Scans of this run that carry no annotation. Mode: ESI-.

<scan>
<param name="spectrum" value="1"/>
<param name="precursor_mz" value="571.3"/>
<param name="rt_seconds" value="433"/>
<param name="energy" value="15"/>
<MZ>79.0 92.5 121.0 144.9 153.0 153.0 172.9 197.0 223.0 235.8 241.0 241.0 242.0 255.2 255.6 256.2 258.2 260.0 283.8 301.9 307.8 315.1 324.7 349.8 391.2 393.9 395.1 409.2 426.2 479.2 497.3 502.9 505.3 517.1 560.8 571.3</MZ>
<relInt>77 64 37 58 35 97 50 36 40 38 220 50 60 615 67 47 47 77 65 43 40 37 53 44 57 57 38 34 47 37 50 51 65 43 65 1000</relInt>
</scan>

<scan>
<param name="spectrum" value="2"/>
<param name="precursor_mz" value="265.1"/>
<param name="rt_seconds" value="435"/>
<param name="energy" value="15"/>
<MZ>61.1 63.4 65.5 69.0 73.5 79.6 92.4 93.4 97.0 97.1 98.0 99.0 106.0 106.2 114.4 120.4 130.5 136.4 152.8 173.7 186.7 188.7 194.7 200.9 211.0 219.1 219.2 228.0 232.8 232.9 233.2 255.1 257.7 257.8 265.0 265.1</MZ>
<relInt>42 41 73 30 37 44 41 48 358 33 33 55 41 46 44 112 43 59 33 46 54 42 56 37 33 30 40 87 35 64 37 35 36 47 38 1000</relInt>
</scan>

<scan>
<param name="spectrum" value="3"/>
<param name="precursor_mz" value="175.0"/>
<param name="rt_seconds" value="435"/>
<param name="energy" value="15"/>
<MZ>51.9 52.3 54.6 66.4 73.7 84.9 87.0 99.9 116.9 130.4 131.0 153.7 161.3</MZ>
<relInt>161 160 419 151 194 258 194 161 204 172 1000 387 161</relInt>
</scan>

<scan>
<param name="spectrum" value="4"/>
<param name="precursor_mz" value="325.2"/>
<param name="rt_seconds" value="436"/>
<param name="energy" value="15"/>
<MZ>60.7 68.0 81.6 94.8 101.9 102.9 118.0 135.1 140.4 142.0 145.9 149.9 151.5 151.9 160.1 170.0 170.0 183.0 183.0 184.0 184.2 185.0 185.0 197.0 199.0 210.0 213.0 219.9 221.9 227.1 238.1 239.1 261.2 279.2 280.2 325.2</MZ>
<relInt>31 47 48 41 28 127 57 51 28 53 31 66 27 30 42 35 49 61 463 34 24 53 43 141 47 34 76 46 23 22 66 24 55 34 47 1000</relInt>
</scan>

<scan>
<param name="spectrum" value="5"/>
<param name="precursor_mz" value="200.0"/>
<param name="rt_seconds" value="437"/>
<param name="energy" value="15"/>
<MZ>84.0 93.6 119.0 119.1 121.0 122.0 140.7 157.4 161.1 184.5</MZ>
<relInt>391 370 304 522 978 1000 413 348 870 434</relInt>
</scan>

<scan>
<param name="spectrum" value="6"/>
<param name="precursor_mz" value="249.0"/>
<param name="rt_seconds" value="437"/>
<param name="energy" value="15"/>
<MZ>81.7 116.9 124.0 135.1 136.9 159.0 159.9 170.6 189.6 191.3 196.0 220.1</MZ>
<relInt>224 1000 224 224 507 328 657 209 657 687 299 328</relInt>
</scan>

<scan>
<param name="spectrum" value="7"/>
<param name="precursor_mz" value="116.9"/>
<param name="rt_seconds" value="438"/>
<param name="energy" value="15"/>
<MZ>52.3 53.8 54.0 54.1 57.3 58.5 59.0 64.8 64.9 66.2 67.1 67.3 74.8 79.4 80.3 84.9 87.9 88.7 91.1 93.0 93.4 97.3 97.9 99.9 100.9 101.9 104.1 108.9 111.8 112.1 113.1 115.0 115.1 116.9</MZ>
<relInt>58 64 144 56 68 58 32 60 74 76 98 58 56 64 60 68 32 120 54 408 100 68 88 620 226 32 92 52 90 54 32 98 58 1000</relInt>
</scan>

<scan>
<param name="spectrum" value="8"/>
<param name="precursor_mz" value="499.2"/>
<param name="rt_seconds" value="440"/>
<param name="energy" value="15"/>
<MZ>105.2 110.1 125.0 153.0 155.7 161.1 162.5 165.7 182.7 187.0 190.6 231.7 234.8 234.9 240.1 251.8 256.8 279.2 294.8 304.1 310.8 310.9 358.1 370.7 375.2 376.4 388.1 421.0 429.4 433.2 435.5 455.3 457.4 465.7 497.4 499.2</MZ>
<relInt>223 350 175 204 175 592 182 379 495 223 670 175 243 233 194 311 233 398 223 204 184 301 350 184 359 204 233 262 194 175 340 1000 233 738 272 990</relInt>
</scan>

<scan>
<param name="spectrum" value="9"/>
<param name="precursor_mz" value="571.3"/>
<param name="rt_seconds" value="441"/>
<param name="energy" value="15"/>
<MZ>51.1 73.0 79.0 153.0 186.9 187.0 204.9 222.9 232.9 241.0 255.2 255.3 255.4 255.8 255.9 256.2 278.9 281.2 282.8 304.8 311.9 315.0 315.1 316.0 333.1 354.8 368.9 369.8 371.1 391.2 427.2 456.7 535.7 539.2 571.3 571.3</MZ>
<relInt>14 18 59 201 15 17 20 27 21 135 574 20 26 35 26 76 26 20 14 21 78 116 35 29 37 19 16 24 48 72 18 21 51 20 1000 37</relInt>
</scan>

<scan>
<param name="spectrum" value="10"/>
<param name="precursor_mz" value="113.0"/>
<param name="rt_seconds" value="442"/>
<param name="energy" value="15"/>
<MZ>54.8 90.8 97.9 98.0 99.9 100.1 101.5 113.0</MZ>
<relInt>78 78 387 141 1000 115 172 178</relInt>
</scan>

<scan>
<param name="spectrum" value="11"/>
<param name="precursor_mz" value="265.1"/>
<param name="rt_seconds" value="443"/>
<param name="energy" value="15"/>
<MZ>65.6 65.9 80.6 84.3 85.4 89.9 90.4 97.0 98.0 98.4 99.0 106.0 115.0 116.8 122.1 124.2 139.6 140.0 142.4 143.4 146.2 154.0 155.7 168.3 169.7 189.0 201.2 218.0 219.0 220.8 222.5 223.2 234.3 235.1 264.8 265.1</MZ>
<relInt>40 25 30 32 62 41 27 253 21 44 23 33 29 70 31 61 33 27 47 69 35 30 27 36 39 26 23 23 32 21 84 24 27 60 26 1000</relInt>
</scan>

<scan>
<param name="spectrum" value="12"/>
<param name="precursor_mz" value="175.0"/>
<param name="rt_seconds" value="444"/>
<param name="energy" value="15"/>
<MZ>54.5 63.8 71.6 80.9 84.0 87.1 98.0 101.7 106.7 116.9 119.0 121.0 131.0 148.6 171.7</MZ>
<relInt>341 545 341 341 568 341 455 318 341 455 1000 520 932 341 909</relInt>
</scan>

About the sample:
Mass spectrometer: Waters SYNAPT G2-S
